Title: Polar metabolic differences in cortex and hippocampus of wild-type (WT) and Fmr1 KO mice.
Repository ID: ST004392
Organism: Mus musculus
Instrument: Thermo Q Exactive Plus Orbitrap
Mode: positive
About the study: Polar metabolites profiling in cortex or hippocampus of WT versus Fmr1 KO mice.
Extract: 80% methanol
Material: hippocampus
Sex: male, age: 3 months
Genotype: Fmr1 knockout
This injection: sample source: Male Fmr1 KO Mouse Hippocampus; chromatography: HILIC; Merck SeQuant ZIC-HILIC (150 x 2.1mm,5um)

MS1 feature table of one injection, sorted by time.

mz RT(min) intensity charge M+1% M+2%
136.084 13.22 5.9e4 - - -
130.098 13.25 5.5e5 - - -
840.700 13.25 1.9e5 - - -
219.083 13.25 1.9e5 - - -
691.943 13.25 1.3e5 - - -
757.213 13.25 8.1e4 - - -
746.476 13.25 7.8e4 - - -
179.090 13.25 6.8e4 - - -
214.099 13.25 5.2e4 - - -
197.101 13.27 3.6e5 - - -
884.525 13.27 2.5e5 - - -
668.308 13.27 1.5e5 - - -
884.418 13.27 1.3e5 - - -
884.682 13.30 3.3e5 - - -
175.125 13.30 2.5e5 - - -
988.761 13.32 4.8e5 - - -
811.088 13.32 1.6e5 - - -
840.300 13.32 1.1e5 - - -
116.071 13.34 4.9e5 - - -
738.005 13.34 1.0e5 - - -
883.679 13.34 8.1e4 - - -
790.719 13.34 7.2e4 - - -
123.081 13.34 6.4e4 - - -
710.077 13.37 1.3e5 - - -
988.290 13.39 1.3e5 - - -
739.766 13.39 1.2e5 - - -
884.734 13.42 4.0e5 - - -
260.171 13.42 1.4e5 - - -
158.083 13.42 9.6e4 - - -
112.095 13.42 7.2e4 - - -
80.050 13.42 6.6e4 - - -
83.050 13.42 5.8e4 - - -
99.092 13.42 5.8e4 - - -
85.077 13.42 5.3e4 - - -
149.060 13.42 4.9e4 - - -
933.885 13.44 4.2e5 - - -
840.499 13.44 1.4e5 - - -
765.309 13.44 9.9e4 - - -
934.219 13.44 9.1e4 - - -
821.924 13.44 5.4e4 - - -
